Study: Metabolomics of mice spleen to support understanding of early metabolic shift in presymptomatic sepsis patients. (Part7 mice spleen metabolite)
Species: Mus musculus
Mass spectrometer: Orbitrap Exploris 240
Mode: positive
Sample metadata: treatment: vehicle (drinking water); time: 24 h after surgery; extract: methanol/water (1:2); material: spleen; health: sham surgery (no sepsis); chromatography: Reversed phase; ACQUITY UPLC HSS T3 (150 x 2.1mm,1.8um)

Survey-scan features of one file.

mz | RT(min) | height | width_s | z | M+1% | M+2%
708.879 | 7.50 | 2.4e6 | 3 | - | - | -
944.835 | 7.50 | 2.3e6 | 3 | 3 | 142 | -
551.028 | 7.50 | 2.0e6 | 3 | - | - | -
646.195 | 7.50 | 2.0e6 | 3 | 3 | 90 | -
955.483 | 7.50 | 1.9e6 | 3 | 3 | 100 | -
85.672 | 7.50 | 1.8e6 | 3 | - | - | -
85.649 | 7.50 | 1.7e6 | 3 | - | - | -
722.609 | 7.50 | 1.5e6 | 3 | - | - | -
85.694 | 7.50 | 1.4e6 | 3 | - | - | -
646.027 | 7.50 | 1.1e6 | 3 | 3 | 175 | -
203.086 | 7.50 | 9.2e5 | 6 | - | - | -
167.107 | 7.50 | 5.6e5 | 11 | - | - | -
78.155 | 7.51 | 2.9e6 | 3 | - | - | -
716.863 | 7.51 | 2.9e6 | 3 | 2 | 109 | -
965.493 | 7.51 | 2.6e6 | 3 | 2 | 81 | -
78.238 | 7.51 | 2.2e6 | 3 | - | - | -
965.742 | 7.52 | 2.4e6 | 3 | 2 | 59 | -
856.805 | 7.52 | 1.2e6 | 5 | 3 | 92 | -
155.107 | 7.53 | 6.8e5 | 3 | - | - | -
293.196 | 7.53 | 5.0e5 | 3 | - | - | -
212.165 | 7.56 | 1.4e6 | 3 | - | - | -
236.072 | 7.57 | 1.3e6 | 3 | - | - | -
158.027 | 7.58 | 1.3e6 | 3 | - | - | -
197.151 | 7.58 | 6.9e5 | 3 | - | - | -
109.065 | 7.58 | 6.3e5 | 3 | - | - | -
151.112 | 7.58 | 3.5e5 | 3 | - | - | -
287.149 | 7.59 | 2.2e6 | 3 | - | - | -
214.180 | 7.59 | 2.0e6 | 3 | - | - | -
347.170 | 7.59 | 1.2e6 | 3 | - | - | -
619.855 | 7.59 | 1.1e6 | 3 | - | - | -
891.824 | 7.59 | 1.1e6 | 3 | - | - | -
268.188 | 7.59 | 9.1e5 | 3 | - | - | -
891.153 | 7.59 | 7.2e5 | 3 | - | - | -
892.158 | 7.59 | 6.9e5 | 5 | - | - | -
236.162 | 7.59 | 6.0e5 | 3 | - | - | -
83.086 | 7.59 | 4.3e5 | 3 | - | - | -
179.143 | 7.59 | 3.3e5 | 3 | - | - | -
227.128 | 7.59 | 2.9e5 | 5 | - | - | -
743.422 | 7.60 | 1.2e6 | 3 | - | - | -
619.688 | 7.60 | 1.0e6 | 3 | 3 | 86 | -
743.824 | 7.60 | 9.0e5 | 3 | - | - | -
728.444 | 7.60 | 3.9e5 | 4 | - | - | -
207.138 | 7.61 | 1.5e6 | 3 | - | - | -
171.138 | 7.61 | 3.2e5 | 11 | - | - | -
669.369 | 7.62 | 2.1e6 | 3 | - | - | -
669.119 | 7.62 | 1.5e6 | 3 | 2 | 103 | -
203.128 | 7.62 | 1.2e6 | 3 | - | - | -
216.196 | 7.62 | 8.5e5 | 3 | - | - | -
669.869 | 7.62 | 8.1e5 | 3 | - | - | -
685.881 | 7.62 | 6.2e5 | 3 | - | - | -
439.278 | 7.62 | 5.9e5 | 3 | - | - | -
225.110 | 7.62 | 4.7e5 | 4 | - | - | -
892.490 | 7.62 | 4.7e5 | 3 | - | - | -
185.117 | 7.62 | 3.6e5 | 8 | - | - | -
686.214 | 7.62 | 3.2e5 | 3 | - | - | -
213.149 | 7.62 | 3.0e5 | 9 | - | - | -
181.122 | 7.63 | 9.1e5 | 3 | - | - | -
483.304 | 7.63 | 8.9e5 | 3 | - | - | -
505.317 | 7.63 | 8.7e5 | 3 | - | - | -
686.048 | 7.63 | 8.4e5 | 4 | - | - | -
461.291 | 7.63 | 6.7e5 | 3 | - | - | -
628.604 | 7.64 | 1.4e6 | 3 | - | - | -
628.353 | 7.64 | 1.1e6 | 3 | 2 | 85 | -
527.330 | 7.64 | 6.7e5 | 3 | - | - | -
683.211 | 7.65 | 3.0e6 | 3 | 1 | 29 | -
819.653 | 7.65 | 2.8e6 | 3 | 1 | 68 | -
87.044 | 7.65 | 2.5e6 | 3 | - | - | -
205.143 | 7.65 | 1.2e6 | 3 | - | - | -
381.254 | 7.65 | 1.1e6 | 3 | - | - | -
592.405 | 7.65 | 8.2e5 | 3 | - | - | -
687.209 | 7.65 | 6.2e5 | 3 | - | - | -
687.377 | 7.65 | 5.2e5 | 3 | - | - | -
571.357 | 7.65 | 4.8e5 | 3 | - | - | -
186.149 | 7.67 | 5.7e5 | 3 | - | - | -
241.141 | 7.67 | 5.6e5 | 3 | - | - | -
707.385 | 7.67 | 4.9e5 | 3 | 2 | 135 | -
187.133 | 7.67 | 4.1e5 | 3 | - | - | -
830.836 | 7.67 | 3.7e5 | 3 | - | - | -
137.096 | 7.67 | 3.0e5 | 6 | - | - | -
223.132 | 7.67 | 2.7e5 | 5 | - | - | -
332.161 | 7.68 | 2.4e6 | 3 | - | - | -
257.222 | 7.68 | 1.2e6 | 3 | - | - | -
337.116 | 7.68 | 7.3e5 | 3 | - | - | -
315.134 | 7.68 | 7.2e5 | 3 | - | - | -
144.138 | 7.68 | 6.4e5 | 3 | - | - | -
367.269 | 7.68 | 5.3e5 | 3 | - | - | -
201.149 | 7.68 | 2.8e5 | 7 | - | - | -
163.075 | 7.69 | 8.3e5 | 5 | - | - | -
384.296 | 7.69 | 7.0e5 | 5 | - | - | -
239.128 | 7.69 | 2.9e5 | 3 | - | - | -
271.190 | 7.70 | 2.7e5 | 5 | - | - | -
259.238 | 7.71 | 1.4e6 | 3 | - | - | -
266.173 | 7.72 | 2.9e6 | 3 | - | - | -
217.122 | 7.72 | 9.3e5 | 3 | - | - | -
200.164 | 7.72 | 4.6e5 | 3 | - | - | -
267.195 | 7.72 | 4.0e5 | 3 | - | - | -
255.157 | 7.72 | 3.1e5 | 3 | - | - | -
495.224 | 7.73 | 1.1e6 | 3 | - | - | -
299.062 | 7.73 | 9.6e5 | 5 | - | - | -
529.385 | 7.73 | 5.4e5 | 3 | - | - | -
794.770 | 7.74 | 2.0e6 | 3 | 3 | 112 | -
596.580 | 7.74 | 1.4e6 | 3 | 2 | 47 | -
378.212 | 7.74 | 1.2e6 | 3 | - | - | -
596.830 | 7.74 | 1.2e6 | 3 | - | - | -
749.419 | 7.74 | 8.8e5 | 4 | - | - | -
113.060 | 7.74 | 7.4e5 | 4 | - | - | -
822.673 | 7.74 | 6.9e5 | 3 | - | - | -
229.180 | 7.75 | 2.5e6 | 4 | - | - | -
177.055 | 7.75 | 1.3e6 | 3 | - | - | -
298.178 | 7.75 | 1.2e6 | 3 | - | - | -
243.195 | 7.75 | 1.1e6 | 4 | - | - | -
227.212 | 7.75 | 7.3e5 | 3 | - | - | -
95.085 | 7.75 | 6.6e5 | 5 | - | - | -
890.224 | 7.75 | 6.5e5 | 5 | - | - | -
736.469 | 7.75 | 4.9e5 | 5 | - | - | -
850.903 | 7.75 | 4.4e5 | 4 | - | - | -
774.110 | 7.75 | 4.3e5 | 3 | - | - | -
838.540 | 7.75 | 3.8e5 | 8 | - | - | -
823.136 | 7.75 | 3.1e5 | 5 | - | - | -
135.080 | 7.76 | 3.0e6 | 3 | - | - | -
266.152 | 7.76 | 2.1e6 | 4 | 1 | 14 | -
107.049 | 7.76 | 1.9e6 | 3 | - | - | -
889.892 | 7.76 | 1.6e6 | 3 | - | - | -
821.362 | 7.76 | 1.2e6 | 3 | - | - | -
242.211 | 7.76 | 1.1e6 | 3 | - | - | -
889.809 | 7.76 | 9.8e5 | 3 | 3 | 83 | -
889.975 | 7.76 | 8.8e5 | 5 | - | - | -
792.965 | 7.76 | 7.4e5 | 5 | - | - | -
762.765 | 7.76 | 7.1e5 | 3 | 2 | 97 | -
712.116 | 7.76 | 6.0e5 | 5 | - | - | -
725.106 | 7.76 | 4.2e5 | 4 | - | - | -
762.908 | 7.78 | 2.1e6 | 3 | - | - | -
821.670 | 7.78 | 1.9e6 | 3 | - | - | -
821.747 | 7.78 | 1.8e6 | 4 | - | - | -
762.980 | 7.78 | 1.7e6 | 5 | - | - | -
763.122 | 7.78 | 1.7e6 | 3 | - | - | -
821.439 | 7.78 | 1.7e6 | 3 | - | - | -
821.593 | 7.78 | 1.6e6 | 4 | - | - | -
763.051 | 7.78 | 1.5e6 | 5 | - | - | -
821.823 | 7.78 | 1.3e6 | 3 | - | - | -
109.101 | 7.78 | 1.2e6 | 4 | - | - | -
793.044 | 7.78 | 8.1e5 | 4 | - | - | -
821.901 | 7.78 | 7.5e5 | 4 | - | - | -
970.880 | 7.78 | 7.2e5 | 3 | - | - | -
821.978 | 7.78 | 5.8e5 | 6 | - | - | -
712.381 | 7.78 | 5.6e5 | 3 | - | - | -
838.451 | 7.78 | 4.7e5 | 6 | - | - | -
711.981 | 7.78 | 4.4e5 | 4 | 3 | 124 | -
773.959 | 7.78 | 3.8e5 | 5 | - | - | -
817.285 | 7.78 | 3.3e5 | 5 | - | - | -
821.516 | 7.79 | 2.0e6 | 4 | - | - | -
762.838 | 7.79 | 1.2e6 | 4 | - | - | -
763.194 | 7.79 | 1.1e6 | 5 | - | - | -
889.724 | 7.79 | 7.1e5 | 5 | 3 | 152 | -
821.283 | 7.79 | 6.8e5 | 7 | - | - | -
763.337 | 7.80 | 4.6e5 | 3 | - | - | -
195.138 | 7.80 | 4.0e5 | 3 | - | - | -
217.143 | 7.80 | 3.0e5 | 4 | - | - | -
346.222 | 7.81 | 6.4e5 | 3 | - | - | -
175.112 | 7.81 | 4.5e5 | 3 | - | - | -
600.084 | 7.82 | 6.3e5 | 3 | - | - | -
799.774 | 7.82 | 5.7e5 | 3 | - | - | -
191.164 | 7.82 | 5.7e5 | 3 | - | - | -
263.056 | 7.83 | 2.8e6 | 3 | - | - | -
224.062 | 7.83 | 2.1e6 | 3 | - | - | -
225.061 | 7.83 | 1.8e6 | 3 | - | - | -
448.218 | 7.83 | 1.7e6 | 3 | - | - | -
225.043 | 7.83 | 6.3e5 | 3 | - | - | -
183.138 | 7.83 | 2.8e5 | 10 | - | - | -
170.154 | 7.84 | 8.1e5 | 3 | - | - | -
237.157 | 7.84 | 6.9e5 | 3 | - | - | -
240.196 | 7.84 | 4.7e5 | 3 | - | - | -
215.164 | 7.84 | 4.4e5 | 5 | - | - | -
241.141 | 7.84 | 3.7e5 | 3 | - | - | -
265.104 | 7.85 | 9.5e5 | 3 | - | - | -
308.170 | 7.85 | 5.0e5 | 3 | - | - | -
442.337 | 7.85 | 5.0e5 | 5 | - | - | -
81.070 | 7.85 | 4.9e5 | 5 | - | - | -
237.147 | 7.85 | 4.0e5 | 5 | - | - | -
317.243 | 7.86 | 5.5e5 | 3 | - | - | -
137.132 | 7.86 | 3.0e5 | 3 | - | - | -
102.091 | 7.86 | 2.8e5 | 4 | - | - | -
174.992 | 7.89 | 1.3e6 | 3 | - | - | -
534.255 | 7.89 | 1.1e6 | 3 | - | - | -
348.990 | 7.89 | 6.5e5 | 3 | - | - | -
98.984 | 7.89 | 5.6e5 | 3 | - | - | -
350.987 | 7.89 | 5.5e5 | 3 | - | - | -
176.989 | 7.89 | 4.6e5 | 3 | - | - | -
254.994 | 7.89 | 4.4e5 | 3 | - | - | -
831.139 | 7.90 | 6.4e5 | 7 | - | - | -
392.228 | 7.90 | 5.2e5 | 3 | - | - | -
244.206 | 7.90 | 4.5e5 | 3 | - | - | -
304.894 | 7.90 | 3.9e5 | 78 | - | - | -
376.260 | 7.91 | 2.6e6 | 3 | 1 | 20 | -
831.239 | 7.91 | 7.7e5 | 4 | - | - | -
923.376 | 7.91 | 4.0e5 | 5 | 3 | 112 | -
830.938 | 7.91 | 3.3e5 | 7 | 2 | 163 | -
755.673 | 7.91 | 3.2e5 | 4 | - | - | -
831.038 | 7.92 | 4.9e5 | 4 | 2 | 114 | -
831.338 | 7.92 | 4.8e5 | 5 | - | - | -
